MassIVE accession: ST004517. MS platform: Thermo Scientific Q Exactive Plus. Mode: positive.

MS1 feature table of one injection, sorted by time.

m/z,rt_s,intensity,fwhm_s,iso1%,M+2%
447.8224,815,9.0e5,2,-,-
631.4513,815,7.4e5,5,84,-
263.2369,815,6.5e5,4,-,-
512.4155,815,5.9e5,3,-,-
773.5618,815,5.9e5,5,39,-
336.3106,815,5.3e5,4,-,-
795.5428,815,5.2e5,6,42,-
685.4734,815,4.2e5,5,-,-
603.3903,815,4.2e5,5,-,-
387.7865,815,3.9e5,5,-,-
848.5931,815,3.8e5,3,-,-
151.0964,816,3.7e6,3,-,-
195.1225,816,2.4e6,3,-,-
482.3687,816,2.1e6,3,-,-
424.3629,816,2.0e6,3,22,-
89.0600,816,1.5e6,4,-,-
239.1489,816,1.4e6,3,-,-
85.1001,816,1.3e6,3,-,-
85.1016,816,1.2e6,3,-,-
380.3363,816,1.2e6,4,-,-
417.2613,816,7.9e5,2,-,-
97.4245,816,7.6e5,7,-,-
410.3471,816,6.9e5,2,-,-
133.0860,816,5.2e5,2,-,-
99.0814,816,5.2e5,2,-,-
330.2638,816,4.7e5,6,-,-
850.6093,817,1.9e6,2,40,-
425.8086,817,1.0e6,3,-,-
501.3546,817,4.4e5,5,-,-
438.3425,817,1.6e6,4,23,-
272.2586,817,1.0e6,4,-,-
532.3844,817,9.6e5,2,-,-
587.4238,817,8.9e5,6,70,-
436.8001,817,7.5e5,3,-,-
269.2476,817,6.5e5,2,-,-
387.2846,817,5.5e5,8,-,-
412.3089,818,3.2e6,3,41,-
488.3582,818,1.9e6,3,31,-
403.7956,818,1.5e6,3,44,-
414.7867,818,1.1e6,2,44,-
394.3168,818,8.5e5,3,23,-
541.5381,818,5.6e5,46,-,-
399.2718,818,4.1e5,3,-,-
405.2613,819,3.1e6,3,28,-
227.1280,819,1.8e6,2,-,-
383.2793,819,1.6e6,2,23,-
565.4109,819,9.0e5,6,64,-
449.2874,819,8.9e5,2,-,-
384.3110,819,6.2e5,2,-,-
121.0648,819,6.0e5,2,-,-
344.3525,820,1.2e6,8,27,-
543.3977,820,8.7e5,6,63,-
835.1846,820,8.5e5,2,-,-
830.2292,820,8.5e5,2,52,-
219.1746,820,8.3e5,3,-,-
381.7826,820,6.7e5,3,-,-
767.5126,820,6.5e5,2,-,-
373.2696,820,5.6e5,3,-,-
628.4267,821,1.3e6,5,31,-
723.4861,821,1.0e6,3,42,-
644.4579,821,4.6e5,4,-,-
716.5149,822,1.0e6,9,-,-
521.3843,822,9.6e5,6,53,-
270.2429,822,7.4e5,3,-,-
600.4318,822,6.5e5,4,31,-
700.4834,822,5.0e5,6,-,-
492.3453,822,4.2e5,3,-,-
679.4600,823,1.6e6,3,39,-
657.4781,823,1.2e6,3,39,-
499.3724,823,1.1e6,6,50,-
556.4054,823,9.0e5,5,20,-
572.4008,823,4.4e5,5,60,-
470.3323,823,4.1e5,3,-,-
99.0136,823,4.1e5,11,-,-
295.2268,824,9.1e5,3,-,-
635.4337,825,3.4e6,3,35,-
613.4518,825,2.7e6,3,31,-
114.0913,825,3.7e6,3,-,-
500.3600,825,9.0e5,3,-,-
477.3583,825,8.1e5,7,72,-
788.5724,825,5.2e5,8,51,-
550.3870,825,5.2e5,6,86,-
676.4367,825,4.4e5,5,59,-
314.2689,825,4.3e5,5,-,-
149.0233,826,2.4e6,4,-,-
478.3475,826,1.6e6,3,50,-
269.2475,826,9.8e5,4,-,-
301.1412,826,6.8e5,3,-,-
528.3737,826,5.8e5,5,65,-
717.5185,826,4.4e5,9,-,-
279.1592,827,3.8e6,4,17,-
129.9875,827,6.5e5,17,-,-
862.6089,827,4.2e5,10,-,-
456.3348,828,2.7e6,3,55,-
791.1577,828,2.0e6,3,-,-
341.2063,828,1.8e6,2,-,-
540.5346,828,1.4e6,48,-,-
228.2322,828,1.1e6,5,-,-
563.3550,828,9.1e5,2,-,-
319.2243,828,6.4e5,5,-,-
140.0681,828,6.1e5,4,-,-
339.1577,828,5.5e5,5,-,-
726.5100,828,4.7e5,5,51,-
672.4881,829,1.8e6,3,-,-
672.4525,829,1.6e6,5,41,-
850.6067,829,8.6e5,2,-,-
341.2299,829,2.2e6,3,-,-
526.4310,829,2.1e6,2,-,-
336.2743,829,2.0e6,3,-,-
463.3426,829,9.1e5,5,-,-
519.3291,829,8.9e5,2,-,-
425.8080,829,8.5e5,3,-,-
319.2478,829,6.6e5,3,-,-
704.4966,829,5.5e5,7,85,-
484.3477,829,5.2e5,4,-,-
628.4627,830,3.8e6,3,31,-
806.5828,830,3.3e6,3,45,-
385.2559,830,2.1e6,4,-,-
146.9804,830,1.5e6,143,-,-
412.3082,830,1.3e6,3,-,-
290.2688,830,1.1e6,3,-,-
644.4574,830,8.6e5,4,-,-
510.3634,830,6.3e5,3,-,-
110.5216,830,5.8e5,9,-,-
658.4767,830,4.8e5,5,-,-
688.4833,830,4.0e5,5,-,-
468.3526,831,3.6e6,5,21,-
760.5408,831,2.9e6,7,43,-
326.1964,831,1.9e6,3,-,-
556.4054,831,1.5e6,5,-,-
600.4314,831,1.3e6,5,-,-
89.0585,831,1.2e6,5,-,-
473.3077,831,6.5e5,5,-,-
468.3890,831,5.7e5,3,-,-
512.3784,832,2.4e6,5,25,-
429.2821,832,1.3e6,4,-,-
85.1001,832,1.1e6,6,-,-
89.0600,832,8.9e5,7,-,-
97.4250,832,7.4e5,9,-,-
767.5119,832,6.4e5,3,-,-
850.6372,832,4.2e5,11,-,-
765.4945,832,4.2e5,5,-,-
720.4525,832,4.0e5,5,-,-
723.4853,832,1.4e6,3,-,-
676.4267,832,1.1e6,2,-,-
638.4577,832,9.3e5,6,49,-
431.2764,832,7.9e5,2,-,-
682.4843,832,5.9e5,7,69,-
660.4708,832,5.9e5,5,81,-
551.3943,832,4.9e5,4,-,-
679.4592,833,2.4e6,5,-,-
424.8185,833,1.1e6,8,-,-
433.3316,833,7.6e5,7,-,-
97.4241,833,5.7e5,14,-,-
848.6292,834,2.4e6,9,53,-
394.3522,834,2.4e6,3,-,-
529.3814,834,1.4e6,3,62,-
632.4002,834,1.2e6,3,-,-
435.8096,834,5.6e5,9,-,-
635.4338,835,2.9e6,4,41,-
588.3733,835,1.6e6,2,41,-
613.4518,835,1.6e6,5,-,-
616.4439,835,8.2e5,6,92,-
507.3686,836,3.0e6,3,50,-
349.2735,836,1.3e6,5,-,-
501.3393,836,1.3e6,3,-,-
686.4680,836,1.2e6,5,36,-
350.3264,836,9.0e5,8,-,-
594.4319,836,7.5e5,9,66,-
247.2421,836,3.1e6,3,-,-
569.4256,836,3.0e6,3,-,-
544.3472,836,2.3e6,5,-,-
655.4585,836,2.2e6,3,-,-
213.1848,836,1.9e6,3,-,-
227.2005,836,1.7e6,3,-,-
185.1535,836,1.2e6,3,-,-
153.1273,836,9.6e5,3,-,-
171.1379,836,8.0e5,2,-,-
477.3437,836,5.0e5,2,-,-
414.3576,836,4.6e5,5,-,-
109.1011,836,3.8e5,3,-,-
732.5461,837,2.8e6,8,39,-
396.2194,837,1.5e6,5,-,-
758.5257,837,6.3e5,5,-,-
380.3004,837,5.4e5,2,-,-
398.2197,837,5.0e5,5,-,-
457.3130,838,2.8e6,4,-,-
526.4307,838,1.4e6,2,-,-
454.8287,838,1.4e6,3,39,-
261.2425,838,1.1e6,2,-,-
465.8199,838,6.3e5,3,-,-
345.2374,838,5.5e5,6,-,-
278.2689,838,3.9e5,5,-,-
500.3214,839,2.6e6,3,36,-
482.4043,839,2.1e6,4,28,-
85.1001,839,1.7e6,4,-,-
550.4046,839,1.4e6,7,58,-
556.4061,839,1.4e6,4,-,-
572.4180,839,1.3e6,5,63,-
417.3356,839,1.2e6,3,-,-
908.6499,839,7.6e5,3,-,-
764.4792,839,6.1e5,3,-,-
568.4007,839,4.8e5,6,89,-
99.0135,839,3.9e5,8,-,-
413.2870,839,2.4e6,3,25,-
394.3523,839,1.5e6,5,33,-
774.5565,839,1.2e6,5,-,-
85.1016,839,1.1e6,5,-,-
693.4748,839,6.3e5,5,36,-
721.4541,839,6.2e5,5,-,-
475.3029,839,5.4e5,3,-,-
601.4203,839,4.9e5,5,93,-
424.3631,839,4.7e5,3,-,-
431.2766,839,3.9e5,3,-,-
438.3787,840,3.6e6,3,23,-
864.6241,840,2.7e6,3,40,-
432.8155,840,2.1e6,3,-,-
443.8072,840,1.5e6,3,50,-
528.3918,840,1.2e6,8,57,-
165.1121,840,1.2e6,5,-,-
775.5611,840,1.0e6,3,-,-
427.3568,840,8.8e5,3,-,-
720.4520,840,7.8e5,3,-,-
102.5852,840,4.6e5,3,-,-
484.3479,840,4.2e5,7,-,-
456.2952,841,3.1e6,3,30,-
512.3788,841,2.1e6,3,-,-
461.2505,841,1.9e6,2,-,-
142.1590,841,7.0e5,88,-,-
649.4487,841,6.8e5,5,-,-
402.2898,841,6.0e5,3,-,-
846.6134,841,5.6e5,8,55,-
579.4078,841,4.8e5,5,-,-
421.7939,842,2.4e6,3,37,-
410.8030,842,2.1e6,3,45,-
182.9851,842,2.0e6,6,-,-
283.2243,842,1.8e6,3,-,-
369.2609,842,1.5e6,2,-,-
676.4263,842,1.3e6,5,30,-
557.3951,842,4.9e5,4,82,-
468.3528,843,2.8e6,4,27,-
506.3790,843,1.0e6,9,-,-
228.2323,843,9.6e5,3,-,-
730.4939,843,8.4e5,5,-,-
658.4717,843,5.1e5,9,-,-
462.3348,843,4.8e5,4,-,-
110.5217,843,4.7e5,8,-,-
632.4003,843,1.5e6,3,40,-
781.5274,843,9.4e5,3,45,-
388.7901,843,8.4e5,3,-,-
380.2766,843,5.6e5,3,-,-
535.3815,843,4.8e5,5,61,-
316.2847,844,2.6e6,4,-,-
320.2796,844,2.3e6,3,-,-
263.2371,844,1.7e6,3,-,-
218.1191,844,1.2e6,3,-,-
641.4723,844,1.1e6,2,-,-
253.2527,844,1.1e6,2,-,-
394.2039,844,9.4e5,4,22,28
564.2953,844,9.0e5,3,-,-
614.4471,844,8.0e5,5,37,-
440.3218,844,4.7e5,3,-,-
424.3268,845,3.0e6,3,22,-
588.3740,845,2.6e6,3,34,-
737.5020,845,2.4e6,3,39,-
81.3930,845,1.2e6,2,-,-
605.4230,845,1.2e6,5,-,-
570.4210,845,1.2e6,4,-,-
642.4773,845,9.8e5,3,21,-
593.3298,845,5.0e5,3,-,-
343.2219,845,5.0e5,6,-,-
81.3918,845,4.8e5,3,-,-
693.4753,846,3.3e6,3,35,-
544.3474,846,3.2e6,4,38,6
818.5828,846,1.8e6,6,43,-
561.3970,846,1.6e6,6,-,-
671.4938,846,9.8e5,3,-,-
491.3558,846,4.5e5,5,44,-
529.3814,846,4.4e5,5,61,-
430.2957,846,4.3e5,4,-,-
380.3005,847,1.1e6,5,16,-
507.3683,847,7.0e5,5,59,-
549.3026,847,6.5e5,3,-,-
484.3661,848,8.8e5,8,50,-
774.5560,848,5.0e5,6,-,-
807.7059,849,2.2e6,4,59,-
200.2007,849,1.8e6,3,12,-
627.4672,849,1.7e6,3,37,-
829.6879,849,1.1e6,2,63,-
485.8570,849,6.5e5,5,-,-
689.4925,849,4.6e5,9,-,-
665.4226,849,4.5e5,3,-,-
463.3424,850,2.8e6,4,45,-
505.2766,850,1.8e6,3,-,-
730.5306,850,1.1e6,3,43,-
184.9855,850,7.9e5,24,-,-
336.2743,850,5.1e5,5,-,-
200.9955,850,4.1e5,14,-,-
583.4413,850,3.5e6,3,24,-
394.3161,850,1.2e6,4,-,-
399.2715,850,7.8e5,4,-,-
621.3967,850,7.8e5,3,-,-
100.1121,850,7.7e5,146,-,-
628.4990,850,5.7e5,3,-,-
443.8076,850,4.7e5,3,-,-
441.3296,851,3.1e6,4,46,-
686.5043,851,2.5e6,3,42,-
165.0909,851,2.3e6,5,10,-
482.3684,851,2.0e6,5,-,-
485.3568,851,1.4e6,7,24,-
340.2846,851,1.2e6,6,-,-
492.3632,851,9.5e5,6,27,-
614.4468,851,9.1e5,5,32,-
645.4665,851,7.2e5,8,66,-
744.5102,851,6.6e5,6,53,-
463.3775,851,6.4e5,6,39,-
667.4788,851,5.9e5,8,86,-
734.4657,851,5.7e5,6,-,-
443.2976,851,5.3e5,5,-,-
864.6239,851,5.2e5,3,-,-
487.3238,851,5.1e5,4,-,-
689.9924,851,4.9e5,6,-,-
484.3514,851,4.0e5,5,-,-
438.3425,852,1.8e6,5,26,-
820.5985,852,1.4e6,4,49,-
584.4730,852,1.2e6,3,-,-
419.3164,852,8.1e5,4,-,-
577.3711,852,7.9e5,3,-,-
557.3986,852,7.5e5,3,-,-
421.7942,852,6.5e5,3,-,-
658.4735,852,6.0e5,7,-,-
110.5216,852,5.5e5,3,-,-
816.5668,852,4.5e5,6,-,-
570.4206,853,1.7e6,5,31,-
461.2504,853,1.3e6,2,-,-
122.0963,853,6.3e5,76,-,-
690.4410,853,5.4e5,3,-,-
580.4137,853,4.1e5,3,-,-
642.4780,854,3.8e6,4,38,-
776.5717,854,2.3e6,4,49,10
453.8395,854,1.5e6,10,73,-
470.3503,854,1.3e6,6,55,-
129.9875,854,8.0e5,23,-,-
540.4459,854,2.4e6,3,36,-
906.6709,854,1.3e6,9,52,-
464.8307,854,1.1e6,9,60,-
623.4526,854,9.4e5,8,72,-
601.4399,854,8.4e5,8,-,-
174.1279,854,8.3e5,138,-,-
513.3678,854,5.3e5,5,-,-
445.3267,854,4.8e5,9,51,-
617.4323,854,4.2e5,7,-,-
526.3945,855,1.9e6,4,34,-
501.3544,855,1.4e6,3,30,-
602.3885,855,1.2e6,3,-,-
461.3620,855,9.7e5,5,-,-
737.5017,855,9.0e5,3,-,-
89.5066,855,7.8e5,9,-,-
558.4009,855,7.5e5,4,65,-
443.3513,855,4.0e5,6,-,-
431.3513,856,3.8e6,3,-,-
466.3736,856,3.7e6,4,28,-
448.3374,856,1.6e6,6,51,-
85.1002,856,1.3e6,8,-,-
693.4754,856,1.2e6,4,-,-
89.0585,856,5.2e5,8,-,-
336.3257,856,4.4e5,3,-,-
338.3417,856,4.2e5,80,-,-
186.9809,856,3.9e5,18,-,-
587.7477,856,3.9e5,5,78,-
834.6131,857,1.3e6,6,49,-
558.3631,857,1.3e6,3,-,-
139.9878,857,1.2e6,32,-,-
536.3889,857,1.2e6,4,64,-
788.5357,857,1.1e6,6,39,-
128.1433,857,8.0e5,58,-,-
601.9404,857,7.5e5,6,-,-
832.5985,857,7.3e5,7,45,-
97.4249,857,5.4e5,6,-,-
608.4286,857,4.4e5,9,63,-
490.4253,857,4.3e5,9,52,-
647.7574,857,3.9e5,3,-,-
514.3765,858,2.2e6,4,52,-
649.4488,858,1.7e6,3,40,-
436.3419,858,9.1e5,2,-,-
97.4243,858,7.7e5,10,-,-
85.1016,858,7.3e5,6,-,-
438.3783,858,6.5e5,4,-,-
110.5217,858,4.9e5,15,-,-
102.1277,858,3.9e5,96,-,-
482.3683,858,2.2e6,4,25,-
461.3451,858,1.8e6,7,44,-
579.4262,858,1.4e6,8,56,-
593.3323,858,1.1e6,7,42,-
441.2974,858,8.8e5,3,-,-
445.2926,858,6.3e5,3,-,-
586.4151,858,5.2e5,6,58,-
123.0804,858,3.9e5,134,-,-
605.4230,859,2.7e6,3,30,-
408.3682,859,2.0e6,3,24,-
